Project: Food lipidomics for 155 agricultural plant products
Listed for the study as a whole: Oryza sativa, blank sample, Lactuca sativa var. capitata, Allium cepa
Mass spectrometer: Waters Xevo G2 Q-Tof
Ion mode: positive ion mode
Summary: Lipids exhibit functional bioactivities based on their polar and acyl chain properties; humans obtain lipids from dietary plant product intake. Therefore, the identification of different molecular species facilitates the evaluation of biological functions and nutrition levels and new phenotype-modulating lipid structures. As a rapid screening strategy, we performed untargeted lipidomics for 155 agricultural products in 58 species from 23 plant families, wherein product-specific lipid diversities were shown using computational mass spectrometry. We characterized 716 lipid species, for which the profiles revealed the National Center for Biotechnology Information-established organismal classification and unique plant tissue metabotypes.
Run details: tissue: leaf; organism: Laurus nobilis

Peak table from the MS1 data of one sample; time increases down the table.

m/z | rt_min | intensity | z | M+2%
443.327 | 1.72 | 1.1e3 | - | -
491.166 | 1.72 | 7.6e2 | - | -
409.269 | 1.72 | 7.2e2 | - | -
472.338 | 1.72 | 4.5e2 | - | -
205.121 | 1.73 | 1.3e3 | 1 | -
482.326 | 1.73 | 9.6e2 | - | -
419.294 | 1.73 | 5.1e2 | - | -
696.425 | 1.73 | 4.2e2 | - | -
129.104 | 1.73 | 3.9e2 | - | -
439.329 | 1.73 | 3.8e2 | - | -
247.132 | 1.73 | 2.6e3 | - | -
418.290 | 1.73 | 4.6e2 | - | -
340.273 | 1.73 | 4.5e2 | - | -
111.116 | 1.73 | 3.9e2 | - | -
339.263 | 1.74 | 1.2e3 | - | -
416.315 | 1.74 | 9.3e2 | 1 | -
161.135 | 1.74 | 7.7e2 | - | -
470.326 | 1.74 | 6.1e2 | - | -
221.188 | 1.74 | 4.8e2 | - | -
351.247 | 1.74 | 6.1e2 | - | -
229.122 | 1.74 | 4.7e2 | - | -
444.338 | 1.74 | 4.4e2 | - | -
486.361 | 1.75 | 1.4e3 | - | -
487.350 | 1.75 | 1.1e3 | - | -
149.930 | 1.75 | 1.1e3 | - | -
271.196 | 1.75 | 4.8e2 | - | -
447.285 | 1.75 | 3.9e2 | - | -
171.148 | 1.75 | 8.3e2 | - | -
205.193 | 1.75 | 5.8e2 | - | -
199.170 | 1.75 | 5.1e2 | - | -
234.158 | 1.75 | 3.9e2 | - | -
469.329 | 1.76 | 1.2e3 | - | -
452.321 | 1.76 | 5.2e2 | - | -
563.404 | 1.76 | 4.2e2 | - | -
177.086 | 1.76 | 4.2e2 | - | -
133.101 | 1.76 | 6.0e2 | - | -
365.244 | 1.76 | 4.3e2 | - | -
170.129 | 1.76 | 9.0e2 | - | -
325.215 | 1.76 | 7.2e2 | - | -
466.305 | 1.76 | 5.9e2 | - | -
289.203 | 1.76 | 4.3e2 | - | -
157.097 | 1.76 | 4.2e2 | - | -
189.167 | 1.77 | 4.0e2 | - | -
143.107 | 1.77 | 4.0e2 | - | -
423.270 | 1.77 | 3.8e2 | - | -
201.167 | 1.77 | 1.7e3 | - | -
271.190 | 1.77 | 1.3e3 | - | -
149.930 | 1.78 | 8.4e2 | - | -
231.138 | 1.78 | 7.1e2 | - | -
235.169 | 1.78 | 2.2e3 | 1 | -
451.319 | 1.78 | 2.1e3 | - | -
488.304 | 1.78 | 1.2e3 | - | -
274.158 | 1.78 | 9.9e2 | - | -
618.421 | 1.78 | 6.1e2 | - | -
602.432 | 1.78 | 5.9e2 | - | -
450.298 | 1.78 | 5.6e2 | - | -
482.329 | 1.78 | 4.6e2 | - | -
301.212 | 1.78 | 4.3e2 | - | -
173.132 | 1.78 | 3.8e2 | - | -
488.377 | 1.78 | 3.7e2 | - | -
449.303 | 1.79 | 1.3e3 | - | -
147.118 | 1.79 | 4.7e2 | - | -
500.353 | 1.79 | 3.8e2 | - | -
518.341 | 1.79 | 2.1e3 | - | -
452.328 | 1.79 | 7.5e2 | - | -
355.280 | 1.79 | 5.2e2 | - | -
530.399 | 1.79 | 4.8e2 | - | -
634.422 | 1.79 | 4.4e2 | - | -
205.124 | 1.80 | 6.3e2 | - | -
432.291 | 1.80 | 5.2e2 | - | -
339.274 | 1.80 | 4.3e2 | - | -
545.346 | 1.80 | 2.3e3 | 1 | -
467.312 | 1.80 | 1.8e3 | - | -
321.257 | 1.80 | 5.1e2 | - | -
200.151 | 1.80 | 5.0e2 | - | -
251.163 | 1.80 | 3.8e2 | - | -
546.359 | 1.81 | 1.7e3 | - | -
532.359 | 1.81 | 1.2e3 | 1 | 39
483.321 | 1.81 | 4.0e2 | - | -
235.166 | 1.82 | 1.1e3 | - | -
190.956 | 1.82 | 6.2e2 | - | -
386.268 | 1.82 | 4.2e2 | - | -
453.330 | 1.82 | 1.4e3 | - | -
205.114 | 1.82 | 7.3e2 | - | -
170.131 | 1.82 | 6.3e2 | - | -
601.409 | 1.82 | 4.4e2 | - | -
220.178 | 1.83 | 6.0e2 | - | -
147.930 | 1.83 | 1.7e3 | - | -
237.184 | 1.83 | 1.4e3 | - | -
327.150 | 1.83 | 5.8e2 | - | -
204.185 | 1.83 | 5.5e2 | - | -
467.317 | 1.84 | 1.2e3 | - | -
229.231 | 1.84 | 1.0e3 | - | -
518.334 | 1.84 | 9.4e2 | - | -
149.022 | 1.84 | 6.2e2 | - | -
502.343 | 1.84 | 4.8e2 | - | -
447.291 | 1.84 | 5.2e2 | - | -
453.337 | 1.85 | 1.4e3 | - | -
450.305 | 1.85 | 4.0e2 | - | -
207.160 | 1.85 | 6.5e2 | - | -
